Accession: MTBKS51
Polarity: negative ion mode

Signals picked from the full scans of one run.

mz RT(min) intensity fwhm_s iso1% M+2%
172.864 14.98 1.1e1 7 - -
189.857 14.98 9.1e0 6 - -
531.115 14.98 9.1e0 5 - -
465.330 14.98 2.7e1 6 - -
742.458 14.99 1.4e1 7 - -
926.229 14.99 1.2e1 13 - -
744.501 15.00 1.2e1 3 - -
134.896 15.01 4.4e1 68 - -
101.934 15.01 3.6e1 8 - -
102.936 15.01 2.7e1 4 - -
276.800 15.02 1.1e1 4 - -
708.472 15.03 4.1e1 19 - -
837.472 15.03 3.1e1 6 - -
176.858 15.04 1.6e1 6 - -
276.790 15.04 1.7e1 5 - -
190.854 15.04 1.1e1 4 - -
709.465 15.05 3.8e1 4 - -
169.876 15.05 2.2e1 7 - -
816.498 15.05 1.9e1 4 - -
127.930 15.05 1.5e1 5 - -
684.470 15.06 4.8e1 5 - -
118.929 15.06 2.8e1 8 - -
741.472 15.07 4.2e1 4 - -
174.866 15.07 3.6e1 18 - -
290.777 15.07 2.0e1 4 - -
145.931 15.07 1.9e1 6 - -
372.719 15.07 1.1e1 4 - -
297.790 15.07 1.0e1 4 - -
299.779 15.08 2.0e1 4 - -
270.865 15.08 1.4e1 6 - -
325.182 15.09 3.1e1 9 - -
272.793 15.10 2.2e1 6 - -
136.891 15.10 1.6e1 3 - -
815.490 15.11 4.7e1 16 64 -
681.439 15.11 4.6e1 4 - -
741.457 15.12 3.2e1 4 - -
485.282 15.12 3.2e1 6 - -
102.933 15.12 2.6e1 7 - -
637.134 15.12 1.3e1 5 - -
123.905 15.12 1.1e1 6 - -
101.933 15.13 4.7e1 4 - -
465.331 15.13 2.3e1 5 - -
966.814 15.14 2.4e1 3 - -
176.864 15.14 1.8e1 5 - -
697.464 15.15 2.0e1 4 - -
109.936 15.15 1.1e1 4 - -
684.469 15.15 4.7e1 8 - -
681.449 15.15 4.4e1 4 - -
283.788 15.15 1.9e1 4 - -
278.795 15.15 1.5e1 5 - -
174.864 15.16 4.4e1 7 - -
272.789 15.16 2.6e1 17 - -
713.177 15.17 2.8e1 11 - -
815.500 15.18 4.2e1 5 - -
118.933 15.18 2.4e1 4 - -
293.175 15.18 2.1e1 4 - -
127.931 15.18 1.6e1 5 - -
118.930 15.20 3.9e1 8 - -
201.862 15.20 2.9e1 10 - -
283.782 15.20 1.9e1 6 - -
198.868 15.20 1.7e1 6 - -
486.281 15.20 1.5e1 6 - -
114.935 15.21 4.2e1 23 - -
816.487 15.21 2.1e1 6 - -
183.859 15.22 2.1e1 6 - -
709.482 15.23 4.9e1 6 - -
293.184 15.23 2.6e1 3 - -
189.855 15.23 1.3e1 6 - -
102.935 15.24 2.5e1 4 - -
292.788 15.24 1.1e1 4 - -
926.217 15.25 2.2e1 3 - -
276.787 15.26 2.3e1 7 - -
465.331 15.28 2.2e1 6 - -
169.877 15.28 1.9e1 5 - -
815.489 15.29 4.6e1 6 - -
681.455 15.29 4.3e1 3 - -
713.173 15.29 3.2e1 12 - -
145.924 15.29 1.5e1 5 - -
711.500 15.30 2.9e1 6 - -
376.714 15.30 1.6e1 5 - -
274.789 15.31 4.4e1 7 - -
201.858 15.31 3.3e1 13 - -
374.716 15.31 2.9e1 3 - -
709.483 15.32 5.3e1 4 - -
741.477 15.32 4.3e1 5 - -
118.929 15.32 3.1e1 16 - -
463.114 15.32 2.3e1 4 - -
917.460 15.32 1.4e1 5 - -
979.761 15.33 1.2e1 4 - -
223.033 15.34 2.8e1 4 - -
141.924 15.34 1.4e1 9 - -
965.809 15.35 3.8e1 7 - -
485.284 15.36 4.1e1 15 - -
102.935 15.36 1.9e1 4 - -
681.451 15.37 5.5e1 5 - -
274.796 15.38 4.6e1 4 - -
815.494 15.38 4.1e1 4 71 -
276.794 15.38 2.4e1 3 - -
1119.871 15.38 1.5e1 5 - -
657.416 15.38 1.5e1 3 - -
709.477 15.39 5.2e1 11 - -
136.894 15.39 1.5e1 5 - -
125.930 15.40 5.4e1 85 - -
114.936 15.40 4.9e1 14 - -
743.464 15.40 2.8e1 5 - -
101.933 15.41 4.9e1 23 - -
197.859 15.41 1.8e1 6 - -
966.800 15.42 2.7e1 9 - -
174.866 15.42 4.1e1 20 - -
184.862 15.42 2.5e1 5 - -
102.934 15.42 2.3e1 3 - -
697.493 15.43 3.4e1 10 48 -
183.857 15.43 1.5e1 5 - -
1105.848 15.43 1.5e1 15 - -
711.494 15.44 3.8e1 14 - -
172.867 15.44 1.5e1 4 - -
325.189 15.45 2.3e1 5 - -
925.233 15.45 2.2e1 7 - -
316.776 15.47 1.9e1 7 - -
967.798 15.47 1.4e1 5 - -
965.793 15.48 4.3e1 7 - -
299.780 15.48 2.2e1 4 - -
396.261 15.48 1.9e1 4 - -
167.868 15.48 1.3e1 4 - -
383.702 15.48 1.0e1 6 - -
465.324 15.48 3.4e1 4 - -
293.181 15.48 2.7e1 6 - -
926.230 15.48 2.1e1 3 - -
743.499 15.50 3.1e1 7 - -
134.895 15.50 2.9e1 12 - -
806.615 15.50 2.2e1 11 - -
486.287 15.50 1.8e1 6 - -
685.482 15.53 4.6e1 5 - -
358.722 15.53 1.5e1 3 - -
290.786 15.53 2.0e1 5 - -
214.866 15.53 1.6e1 5 - -
218.851 15.53 1.0e1 5 - -
713.180 15.54 3.1e1 12 - -
299.777 15.54 2.1e1 6 - -
965.808 15.55 4.4e1 6 - -
283.782 15.55 2.3e1 9 - -
712.483 15.56 2.3e1 5 - -
145.930 15.56 1.6e1 4 - -
201.858 15.57 3.6e1 11 - -
465.332 15.57 2.8e1 3 - -
325.180 15.57 2.2e1 5 - -
967.790 15.57 1.9e1 6 - -
657.437 15.57 1.4e1 4 - -
670.467 15.57 6.7e0 4 - -
684.470 15.58 5.3e1 18 - -
114.937 15.58 5.0e1 11 - -
113.927 15.58 4.6e1 33 - -
480.368 15.58 2.7e1 6 - -
451.328 15.59 2.8e1 4 - -
276.789 15.59 2.7e1 13 - -
176.865 15.59 1.8e1 8 - -
136.892 15.59 1.4e1 5 - -
966.796 15.59 4.3e1 13 - -
925.236 15.59 3.2e1 9 - -
1119.845 15.59 2.7e1 5 - -
686.494 15.59 2.1e1 2 - -
190.856 15.59 1.5e1 5 - -
714.505 15.60 1.9e1 3 - -
637.152 15.60 1.5e1 4 - -
486.275 15.61 1.6e1 8 - -
807.611 15.62 1.6e1 7 - -
263.172 15.62 1.5e1 4 - -
681.450 15.63 4.3e1 7 58 -
465.332 15.63 2.8e1 3 - -
816.481 15.63 2.6e1 4 - -
395.262 15.64 3.8e1 5 - -
169.877 15.64 1.4e1 6 - -
101.935 15.64 5.4e1 3 - -
274.794 15.64 4.6e1 7 - -
290.783 15.64 1.9e1 5 - -
817.474 15.65 2.4e1 6 - -
1105.825 15.65 2.2e1 5 - -
145.927 15.65 1.3e1 5 - -
702.509 15.65 9.1e0 4 - -
283.787 15.66 2.1e1 8 - -
708.461 15.67 4.3e1 8 - -
1120.847 15.67 2.8e1 5 - -
102.938 15.67 2.8e1 13 - -
382.278 15.67 2.0e1 4 - -
125.932 15.69 5.1e1 6 - -
118.930 15.69 2.9e1 14 - -
712.495 15.69 2.2e1 5 - -
713.531 15.69 2.0e1 5 - -
316.783 15.69 1.6e1 6 - -
113.929 15.70 4.1e1 5 - -
967.783 15.70 2.0e1 3 - -
979.763 15.70 3.5e1 3 - -
705.448 15.70 2.5e1 6 - -
274.787 15.71 3.5e1 6 - -
197.858 15.71 1.7e1 12 - -
710.491 15.72 2.4e1 7 - -
263.167 15.73 1.2e1 7 - -
709.472 15.74 4.6e1 9 - -
713.174 15.74 3.9e1 5 - -
299.780 15.74 2.0e1 9 - -
